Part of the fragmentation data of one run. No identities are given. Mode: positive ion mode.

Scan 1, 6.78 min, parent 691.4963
<peaks>
691.4976, 100
689.4982, 3
689.4404, 3
689.4115, 3
688.9476, 5
688.4435, 6
687.9440, 19
687.4436, 6
673.4143, 3
130.0882, 2
</peaks>

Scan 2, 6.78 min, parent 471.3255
<peaks>
471.3295, 100
469.3251, 17
468.2943, 17
446.2706, 10
303.2420, 7
273.1777, 7
207.1779, 6
99.1159, 10
89.0631, 26
88.0466, 7
</peaks>

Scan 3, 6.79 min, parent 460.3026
<peaks>
460.3009, 100
458.3498, 9
458.3127, 5
457.7946, 5
457.3496, 17
225.0428, 3
223.0613, 4
177.1082, 3
134.0876, 3
89.0586, 4
</peaks>

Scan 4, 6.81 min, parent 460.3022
<peaks>
460.3010, 100
458.3477, 3
458.3074, 3
457.7964, 5
457.3500, 18
457.3043, 8
299.0626, 3
133.0841, 4
89.0576, 4
85.1012, 2
</peaks>

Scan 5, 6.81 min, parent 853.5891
<peaks>
853.5873, 100
851.5695, 1
850.6264, 2
849.6325, 2
742.7026, 1
742.4498, 2
325.2671, 1
227.1260, 2
201.0581, 2
190.1321, 2
</peaks>

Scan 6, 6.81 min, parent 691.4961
<peaks>
691.4952, 100
689.4155, 2
688.9513, 4
688.4437, 9
687.9452, 11
687.4631, 2
684.3630, 2
216.1478, 2
173.0577, 2
89.0564, 2
</peaks>

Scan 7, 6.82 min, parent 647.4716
<peaks>
647.4677, 100
645.8931, 4
645.4484, 6
644.9988, 4
644.9294, 8
644.4144, 11
644.0063, 8
643.9192, 32
643.4177, 3
133.0837, 5
</peaks>

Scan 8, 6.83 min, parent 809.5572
<peaks>
809.5610, 100
807.5324, 1
807.2766, 1
806.6165, 2
806.2166, 2
627.5403, 1
215.1229, 1
180.0686, 1
133.0851, 2
89.0563, 2
</peaks>

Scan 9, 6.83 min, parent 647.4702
<peaks>
647.4689, 100
645.4387, 2
644.9083, 3
644.4151, 13
644.0119, 8
643.9127, 40
643.6789, 2
177.1344, 2
177.1060, 4
87.0427, 3
</peaks>

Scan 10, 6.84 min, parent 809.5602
<peaks>
809.5591, 100
807.9918, 1
807.5370, 2
807.4740, 2
806.6000, 1
806.0305, 1
805.6110, 2
805.5618, 1
679.4398, 1
412.8418, 1
</peaks>

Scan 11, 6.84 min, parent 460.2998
<peaks>
460.3018, 100
458.3546, 7
457.7955, 4
457.3503, 16
217.1053, 3
177.1132, 4
151.0905, 3
133.0865, 11
89.0572, 6
85.1053, 3
</peaks>

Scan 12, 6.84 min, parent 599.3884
<peaks>
599.3863, 100
597.3893, 3
596.9036, 4
596.3735, 5
578.3395, 2
221.1376, 3
134.0960, 3
133.0854, 6
107.0661, 2
89.0584, 9
</peaks>

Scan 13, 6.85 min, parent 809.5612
<peaks>
809.5598, 100
807.0039, 1
806.5330, 1
805.9692, 1
805.9398, 1
805.6072, 1
745.4783, 1
544.3135, 1
133.0907, 1
133.0834, 1
</peaks>

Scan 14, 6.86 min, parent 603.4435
<peaks>
603.4426, 100
601.4322, 4
601.3784, 4
601.0427, 2
600.8895, 4
600.3889, 34
599.8897, 23
599.3687, 2
283.2650, 2
166.0791, 2
</peaks>

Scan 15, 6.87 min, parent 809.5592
<peaks>
809.5598, 100
807.5373, 1
806.4785, 1
805.6053, 1
802.4590, 1
760.1810, 1
714.4840, 1
251.0884, 1
231.1307, 1
185.0470, 1
</peaks>

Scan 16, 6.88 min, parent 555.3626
<peaks>
555.3607, 100
553.8599, 3
553.3628, 4
552.8597, 2
552.3530, 4
333.1869, 2
227.2401, 2
177.1127, 6
133.0873, 4
89.0581, 4
</peaks>

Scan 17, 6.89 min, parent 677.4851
<peaks>
677.4811, 100
675.4651, 2
643.4306, 2
525.1615, 1
283.2612, 3
243.1650, 1
212.1159, 1
177.1092, 2
149.0883, 1
111.0793, 2
</peaks>

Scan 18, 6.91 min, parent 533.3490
<peaks>
533.3473, 100
531.3924, 8
531.3430, 5
530.8725, 2
530.8333, 3
530.3442, 3
359.7592, 2
183.2155, 2
133.0852, 9
89.0584, 8
</peaks>

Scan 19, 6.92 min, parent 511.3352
<peaks>
511.3317, 100
509.8138, 2
509.3303, 2
508.8227, 5
508.3251, 4
409.2411, 3
271.2688, 6
241.2524, 3
177.1135, 4
89.0579, 4
</peaks>

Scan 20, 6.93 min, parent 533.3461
<peaks>
533.3464, 100
531.8368, 2
531.4417, 2
531.3834, 8
530.8414, 3
530.3448, 5
480.2956, 2
264.2108, 2
133.0840, 2
89.0576, 6
</peaks>

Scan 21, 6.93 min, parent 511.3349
<peaks>
511.3328, 100
509.7709, 2
508.8324, 4
508.3121, 3
500.3497, 4
345.7613, 2
246.1480, 2
177.1137, 7
175.0931, 3
89.0594, 6
</peaks>

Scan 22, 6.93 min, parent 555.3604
<peaks>
555.3609, 100
553.3818, 4
553.3421, 7
552.8869, 3
552.3540, 3
377.3262, 3
183.2082, 3
177.1141, 4
133.0844, 5
89.0608, 5
</peaks>

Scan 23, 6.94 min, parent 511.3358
<peaks>
511.3343, 100
509.8226, 4
508.8252, 3
508.3386, 4
327.1996, 3
177.1142, 3
175.0963, 4
169.1938, 3
133.0853, 6
89.0590, 4
</peaks>

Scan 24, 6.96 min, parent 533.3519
<peaks>
533.3467, 100
531.3888, 5
531.3391, 8
530.8422, 4
530.3800, 3
530.3282, 2
175.0941, 3
133.0804, 3
89.0575, 7
87.0785, 2
</peaks>

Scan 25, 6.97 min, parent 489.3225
<peaks>
489.3203, 100
487.3637, 12
487.3073, 6
486.3163, 7
481.4427, 3
315.2880, 3
133.0848, 5
113.1347, 3
89.0584, 9
85.0993, 3
</peaks>

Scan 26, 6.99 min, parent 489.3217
<peaks>
489.3217, 100
487.3598, 7
487.3076, 6
486.8134, 4
385.1971, 2
323.1912, 2
283.2598, 2
283.1762, 2
177.1112, 3
133.0844, 7
</peaks>

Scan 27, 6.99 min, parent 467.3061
<peaks>
467.3103, 100
465.3091, 4
464.8000, 5
356.9504, 4
343.1610, 4
221.1527, 4
177.1148, 5
162.1070, 3
133.0836, 9
89.0574, 13
</peaks>

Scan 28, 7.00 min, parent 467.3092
<peaks>
467.3087, 100
465.7915, 5
464.3101, 5
456.3069, 5
327.1895, 4
177.1117, 7
155.1116, 4
133.0850, 8
89.0587, 5
85.1032, 4
</peaks>

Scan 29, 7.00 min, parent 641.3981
<peaks>
641.3986, 100
639.5621, 7
639.3988, 9
638.8986, 18
638.3879, 15
310.2861, 7
309.2796, 43
221.1429, 8
177.1115, 8
133.0862, 9
</peaks>

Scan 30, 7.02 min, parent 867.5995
<peaks>
867.6028, 100
865.7373, 2
865.5812, 2
865.5065, 2
864.6534, 4
864.5639, 3
863.5698, 2
834.0166, 1
251.0777, 1
87.0430, 1
</peaks>

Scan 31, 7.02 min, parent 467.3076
<peaks>
467.3103, 100
465.2998, 7
464.7929, 3
464.2904, 3
451.2612, 4
266.2666, 3
188.1166, 3
177.1027, 5
133.0900, 3
89.0586, 10
</peaks>

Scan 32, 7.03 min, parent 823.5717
<peaks>
823.5773, 100
821.6027, 1
821.5541, 1
820.6807, 1
820.5431, 2
819.6230, 1
819.5508, 3
798.9922, 1
307.2181, 1
210.1239, 1
</peaks>

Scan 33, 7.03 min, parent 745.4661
<peaks>
745.4658, 100
743.4906, 9
743.1286, 7
742.9838, 10
686.4086, 7
547.3359, 7
483.3886, 8
309.1903, 13
283.2612, 32
133.0825, 20
</peaks>

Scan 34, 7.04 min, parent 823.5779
<peaks>
823.5782, 100
821.5536, 2
821.5038, 2
820.5602, 3
819.5561, 2
791.3431, 1
735.5253, 1
329.0597, 1
215.1294, 1
173.0733, 1
</peaks>

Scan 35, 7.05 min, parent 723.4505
<peaks>
723.4536, 23
721.5067, 100
721.4037, 2
720.9761, 3
719.4927, 2
283.2571, 3
</peaks>

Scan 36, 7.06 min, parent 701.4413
<peaks>
701.4391, 100
699.5275, 10
699.4658, 12
698.9548, 9
644.0112, 8
633.4730, 8
283.2608, 25
221.1401, 5
133.0872, 5
133.0650, 5
</peaks>

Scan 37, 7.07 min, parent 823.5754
<peaks>
823.5748, 100
821.5659, 2
820.5400, 5
819.6390, 1
819.5438, 2
723.9828, 1
643.4805, 1
562.7766, 1
562.1553, 1
308.2815, 1
</peaks>

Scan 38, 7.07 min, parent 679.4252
<peaks>
679.4280, 42
677.5649, 2
677.4801, 100
676.9613, 3
668.9271, 2
283.2603, 7
133.0838, 3
</peaks>

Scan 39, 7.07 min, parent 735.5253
<peaks>
735.5233, 100
733.9705, 1
733.5168, 2
733.4703, 3
732.5231, 1
731.4734, 1
701.9362, 1
679.9469, 1
283.2612, 3
283.2069, 1
</peaks>

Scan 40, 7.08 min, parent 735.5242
<peaks>
735.5245, 100
733.4896, 3
732.4780, 1
731.9771, 1
731.4720, 1
725.9708, 1
379.2428, 1
283.2679, 1
267.1638, 1
133.0861, 1
</peaks>

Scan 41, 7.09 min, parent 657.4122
<peaks>
657.4087, 100
655.4440, 12
654.9374, 8
654.7129, 6
628.4156, 9
529.2957, 7
283.2626, 29
265.1638, 6
221.1402, 8
177.1101, 9
</peaks>

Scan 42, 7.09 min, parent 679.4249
<peaks>
679.4291, 50
677.4823, 100
677.3690, 3
676.3686, 3
617.2507, 3
421.2318, 3
320.8782, 3
283.2618, 14
177.1133, 7
133.0839, 7
</peaks>

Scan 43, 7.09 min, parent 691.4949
<peaks>
691.4974, 100
689.4701, 2
688.4011, 2
687.9093, 2
658.4243, 2
655.4072, 2
632.3809, 2
310.2763, 2
284.2720, 2
283.2672, 3
</peaks>

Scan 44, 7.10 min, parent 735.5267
<peaks>
735.5228, 100
733.5127, 1
733.4456, 2
732.8563, 1
732.4986, 2
732.4586, 1
702.4631, 1
679.9837, 1
584.8638, 1
172.1463, 1
</peaks>

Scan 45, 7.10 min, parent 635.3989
<peaks>
635.4017, 42
633.4542, 100
632.9254, 4
632.8893, 2
283.2605, 7
89.0598, 2
</peaks>

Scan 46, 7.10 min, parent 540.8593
<peaks>
540.8582, 100
538.3210, 13
523.4219, 13
511.8400, 6
327.1987, 5
309.2787, 19
221.1385, 7
133.0842, 14
102.0672, 5
85.0991, 6
</peaks>

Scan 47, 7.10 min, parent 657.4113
<peaks>
657.4180, 100
655.4527, 6
655.3906, 8
521.0204, 5
283.2575, 11
261.1446, 5
177.1097, 5
155.0918, 6
133.0840, 7
87.0452, 4
</peaks>

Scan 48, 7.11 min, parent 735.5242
<peaks>
735.5226, 100
733.4927, 1
732.5094, 2
723.4429, 1
717.4881, 1
644.4128, 1
591.3720, 1
558.8831, 1
276.1440, 1
177.1104, 1
</peaks>

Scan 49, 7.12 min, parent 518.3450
<peaks>
518.3429, 100
516.8365, 6
516.3924, 22
516.2971, 5
515.3900, 26
515.3501, 11
479.3470, 4
388.2165, 5
133.0848, 8
89.0589, 12
</peaks>

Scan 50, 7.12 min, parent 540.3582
<peaks>
540.3571, 100
538.3304, 4
537.8478, 3
537.3375, 5
523.4373, 3
523.4176, 3
519.3192, 3
133.0844, 3
89.0587, 5
85.1011, 5
</peaks>

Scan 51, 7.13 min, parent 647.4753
<peaks>
647.4718, 100
645.8834, 2
645.4554, 2
644.0142, 3
584.3779, 1
575.4705, 2
359.0495, 1
284.2618, 1
283.2633, 5
268.1659, 1
</peaks>

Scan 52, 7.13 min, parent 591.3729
<peaks>
591.3726, 49
589.4272, 100
588.3770, 3
562.9878, 3
325.2704, 3
284.2649, 7
283.2614, 11
89.0568, 7
87.0416, 4
85.1019, 4
</peaks>

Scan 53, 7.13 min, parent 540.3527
<peaks>
540.3549, 100
538.3377, 6
537.3514, 4
523.4218, 8
522.0896, 3
513.7788, 3
283.1718, 4
200.1177, 3
89.0576, 7
85.1050, 3
</peaks>

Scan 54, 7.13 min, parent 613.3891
<peaks>
613.3863, 100
611.4102, 16
610.9197, 7
602.8932, 6
555.3574, 6
284.2667, 8
283.2589, 14
177.1081, 10
133.0844, 6
89.0581, 11
</peaks>

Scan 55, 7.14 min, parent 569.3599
<peaks>
569.3613, 100
567.4447, 6
567.3699, 14
566.3889, 7
533.3526, 8
284.2699, 6
283.2602, 23
227.2333, 5
188.1032, 5
113.1334, 8
</peaks>

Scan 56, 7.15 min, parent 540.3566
<peaks>
540.3557, 100
538.3722, 7
538.3379, 3
537.8598, 5
537.3419, 5
523.4152, 3
177.1122, 3
102.0646, 5
89.0583, 7
87.0434, 3
</peaks>

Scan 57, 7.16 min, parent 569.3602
<peaks>
569.3549, 100
503.6605, 10
283.2688, 9
282.3405, 7
227.1292, 9
183.2048, 11
177.1087, 8
139.0483, 11
133.0860, 13
89.0571, 15
</peaks>

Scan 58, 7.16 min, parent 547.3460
<peaks>
547.3439, 63
545.8398, 7
545.4026, 100
545.3137, 16
545.2656, 3
327.2996, 4
298.6742, 4
283.2615, 8
271.2571, 4
210.1173, 3
</peaks>

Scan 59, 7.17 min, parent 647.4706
<peaks>
647.4703, 100
645.4501, 1
645.3907, 1
644.4370, 2
644.0029, 3
341.1733, 1
212.1403, 1
133.0869, 1
128.1543, 1
89.0556, 1
</peaks>

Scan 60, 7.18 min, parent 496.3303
<peaks>
496.3280, 100
494.3201, 3
493.3169, 4
432.8273, 3
317.1980, 3
133.0829, 9
99.0147, 3
88.0859, 4
85.0970, 4
80.0530, 7
</peaks>

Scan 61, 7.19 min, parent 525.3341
<peaks>
525.3375, 100
523.3984, 10
523.3610, 18
523.3211, 13
522.8610, 9
430.3510, 9
283.2614, 21
133.0864, 32
89.0619, 34
87.0476, 11
</peaks>

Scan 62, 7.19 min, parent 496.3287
<peaks>
496.3299, 100
494.3240, 4
493.8301, 4
476.2859, 3
227.2359, 3
177.1133, 6
173.0778, 3
166.0893, 3
162.0997, 3
147.0999, 5
</peaks>

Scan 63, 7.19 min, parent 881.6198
<peaks>
881.6162, 100
879.5767, 2
877.6019, 2
877.5358, 4
873.9955, 2
867.9766, 2
679.9682, 2
369.1931, 2
365.1388, 2
208.1393, 2
</peaks>

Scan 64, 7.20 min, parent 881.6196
<peaks>
881.6165, 100
879.6130, 3
878.5800, 4
878.5168, 2
877.6834, 2
877.5891, 2
854.5159, 2
820.5403, 4
691.4989, 2
149.1319, 2
</peaks>

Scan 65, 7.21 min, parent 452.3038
<peaks>
452.3055, 100
450.2897, 12
406.9865, 7
370.0294, 9
309.1897, 8
209.1634, 7
177.1100, 15
135.1149, 8
87.0368, 8
85.0987, 8
</peaks>

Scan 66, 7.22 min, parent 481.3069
<peaks>
481.3054, 100
479.2932, 15
478.8468, 7
463.3520, 8
393.2225, 7
320.9621, 7
283.2622, 12
177.1163, 14
113.1312, 7
85.1028, 12
</peaks>

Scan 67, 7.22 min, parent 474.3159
<peaks>
474.3162, 100
472.3440, 7
471.3715, 19
471.3207, 5
309.9154, 4
177.1128, 7
161.9535, 4
145.0231, 4
141.1610, 8
89.0491, 4
</peaks>

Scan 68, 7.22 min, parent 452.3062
<peaks>
452.3044, 100
449.7873, 7
352.9771, 8
327.0881, 6
191.1291, 8
189.1052, 6
181.1124, 7
133.0896, 6
99.1082, 6
87.0465, 8
</peaks>

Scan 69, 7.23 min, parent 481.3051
<peaks>
481.3065, 100
478.2898, 6
401.3474, 6
399.2709, 8
357.1247, 6
283.2580, 8
257.0129, 7
133.0840, 8
103.0715, 10
89.0570, 7
</peaks>

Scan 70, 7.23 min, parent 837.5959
<peaks>
837.5928, 100
835.5551, 2
834.6697, 2
834.4659, 2
810.5345, 2
779.5735, 3
655.1488, 2
541.2028, 2
249.2183, 2
197.9836, 2
</peaks>

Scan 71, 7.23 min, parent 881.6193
<peaks>
881.6206, 100
879.5559, 4
879.0214, 3
785.9620, 2
747.9366, 2
607.3278, 2
488.7438, 2
458.0022, 2
401.2154, 2
309.1837, 2
</peaks>

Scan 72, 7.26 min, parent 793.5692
<peaks>
793.5637, 100
791.4376, 3
789.5010, 3
769.4730, 2
719.4881, 2
606.9223, 2
580.3229, 2
431.2452, 2
427.0697, 2
185.0934, 2
</peaks>

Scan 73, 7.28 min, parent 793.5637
<peaks>
793.5624, 100
791.5484, 2
790.6071, 2
790.5302, 3
790.4769, 3
789.4813, 1
731.4657, 2
216.1017, 2
131.0058, 2
123.0740, 2
</peaks>

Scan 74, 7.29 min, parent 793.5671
<peaks>
793.5645, 100
791.9834, 1
791.5754, 1
789.9698, 2
789.5464, 2
777.4467, 1
613.4072, 1
575.0177, 1
166.0862, 2
161.0050, 1
</peaks>

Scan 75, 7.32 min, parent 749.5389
<peaks>
749.5389, 100
747.5214, 6
747.4591, 2
746.4727, 2
745.9760, 2
723.5027, 2
604.5563, 2
552.2692, 2
514.5308, 2
346.9737, 2
</peaks>

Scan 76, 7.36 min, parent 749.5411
<peaks>
749.5406, 100
747.5386, 3
747.4399, 3
746.6351, 2
746.5134, 3
746.4808, 2
736.1808, 3
725.4910, 3
309.2796, 7
215.1279, 3
</peaks>

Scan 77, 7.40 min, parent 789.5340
<peaks>
789.5350, 100
788.0125, 4
785.6279, 4
759.4832, 4
723.4663, 3
603.5399, 6
507.2932, 6
310.2791, 6
284.2649, 5
260.1527, 4
</peaks>

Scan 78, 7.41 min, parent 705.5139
<peaks>
705.5110, 100
703.4973, 4
703.4263, 4
703.1043, 4
690.0952, 2
614.3442, 2
327.2022, 2
311.2987, 3
309.2780, 6
215.1249, 3
</peaks>

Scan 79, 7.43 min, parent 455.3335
<peaks>
455.3323, 100
453.2618, 3
452.8119, 12
452.3123, 5
452.2691, 2
452.2416, 2
440.1058, 2
175.9055, 2
133.0903, 2
124.9333, 1
</peaks>

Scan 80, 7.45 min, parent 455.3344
<peaks>
455.3344, 100
453.8056, 5
453.2981, 3
452.8010, 14
452.2993, 9
449.3582, 3
437.2497, 3
311.0103, 4
251.0578, 3
177.1061, 3
</peaks>

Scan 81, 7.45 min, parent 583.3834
<peaks>
583.3865, 100
558.0179, 19
554.3758, 13
525.3732, 13
311.2904, 20
283.2607, 26
249.1724, 12
221.1401, 17
133.0854, 19
87.0339, 16
</peaks>

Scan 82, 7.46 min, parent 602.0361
<peaks>
602.0336, 100
600.0430, 14
599.8897, 21
599.3919, 26
598.8851, 33
598.4052, 39
383.2415, 12
311.2928, 31
144.0779, 13
133.0842, 26
</peaks>

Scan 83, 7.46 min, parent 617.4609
<peaks>
617.4611, 100
614.4371, 14
558.0161, 21
540.0060, 54
477.9871, 17
475.9930, 13
329.9571, 18
289.9420, 15
287.9439, 14
245.9345, 12
</peaks>

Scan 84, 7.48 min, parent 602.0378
<peaks>
602.0317, 100
599.3596, 16
598.8979, 34
598.3872, 24
569.8680, 19
427.2097, 10
312.3015, 12
311.2903, 38
177.1070, 9
89.0634, 12
</peaks>

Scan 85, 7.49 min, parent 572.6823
<peaks>
572.6851, 100
570.4033, 54
569.8774, 25
569.4019, 92
315.7369, 6
311.2939, 19
250.9618, 7
133.0866, 9
85.0626, 6
83.0835, 9
</peaks>

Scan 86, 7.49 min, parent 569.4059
<peaks>
569.3992, 100
311.3264, 3
254.1447, 3
222.1632, 5
221.1312, 4
211.1224, 3
177.1100, 4
175.0933, 3
102.0657, 3
89.0575, 5
</peaks>

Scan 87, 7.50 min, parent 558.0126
<peaks>
558.0082, 100
555.8561, 21
555.3572, 28
554.8671, 40
318.2018, 13
311.2935, 18
210.1147, 11
199.1247, 14
144.0699, 14
133.0843, 16
</peaks>

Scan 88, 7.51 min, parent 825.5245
<peaks>
825.5192, 100
824.0037, 13
823.5674, 12
822.5611, 20
821.6008, 15
821.5407, 11
690.1116, 11
464.2938, 9
311.2958, 35
199.1287, 10
</peaks>

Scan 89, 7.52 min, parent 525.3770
<peaks>
525.3705, 100
522.3378, 4
483.3144, 4
267.1529, 3
242.1597, 4
201.9883, 5
167.0991, 3
113.1319, 4
109.1013, 3
103.0723, 3
</peaks>

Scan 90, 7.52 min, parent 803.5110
<peaks>
803.5089, 100
801.6466, 9
801.5212, 15
801.0264, 13
799.9978, 9
771.0507, 8
764.7024, 8
441.2684, 7
311.2935, 33
265.0847, 8
</peaks>

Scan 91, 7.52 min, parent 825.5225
<peaks>
825.5186, 100
823.9915, 15
823.6158, 13
823.5573, 15
823.0159, 12
822.5930, 26
822.5153, 25
821.6059, 26
821.5576, 19
311.2943, 40
</peaks>

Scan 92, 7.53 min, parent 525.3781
<peaks>
525.3712, 100
523.3574, 5
523.0782, 2
507.3724, 3
503.5668, 3
496.3324, 5
383.2556, 3
268.9059, 3
102.0690, 2
85.0995, 2
</peaks>

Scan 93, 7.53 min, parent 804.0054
<peaks>
804.0113, 100
802.4974, 7
802.0375, 9
801.5442, 17
749.4833, 7
640.5930, 7
311.2930, 35
285.1559, 7
131.0617, 8
89.0594, 7
</peaks>

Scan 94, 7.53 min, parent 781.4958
<peaks>
781.4941, 100
779.4913, 8
778.5703, 9
777.5669, 24
312.2932, 13
311.2971, 34
228.1439, 7
178.1041, 6
175.1384, 6
133.0771, 8
</peaks>

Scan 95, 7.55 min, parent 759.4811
<peaks>
759.4821, 100
757.9604, 7
757.0147, 18
756.4780, 7
755.9774, 7
514.3315, 6
311.2907, 40
221.1410, 9
199.1284, 9
124.0793, 7
</peaks>

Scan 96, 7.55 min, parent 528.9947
<peaks>
528.9991, 49
526.8494, 14
526.4445, 16
526.3762, 100
525.8658, 49
525.3695, 24
522.0490, 19
468.2097, 15
384.2757, 16
329.1983, 19
</peaks>

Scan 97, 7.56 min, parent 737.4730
<peaks>
737.4664, 100
735.5059, 6
734.5756, 6
733.9647, 5
733.9366, 4
733.5277, 7
666.2209, 4
312.3045, 5
311.2947, 23
146.1228, 6
</peaks>

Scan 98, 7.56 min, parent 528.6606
<peaks>
528.6669, 38
526.3774, 68
525.8511, 39
525.3727, 100
525.3192, 15
503.3260, 8
311.2957, 15
296.1352, 7
159.1012, 7
89.0587, 16
</peaks>

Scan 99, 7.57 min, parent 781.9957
<peaks>
781.9935, 100
779.5818, 16
779.5333, 21
778.9873, 13
778.5684, 38
767.9949, 10
720.9971, 11
703.0172, 10
227.1427, 11
103.0782, 11
</peaks>

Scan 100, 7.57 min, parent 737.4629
<peaks>
737.4697, 100
735.4973, 13
735.0021, 5
734.5468, 7
734.4406, 4
733.9370, 7
728.2457, 4
423.2060, 4
331.7103, 4
311.2779, 7
</peaks>
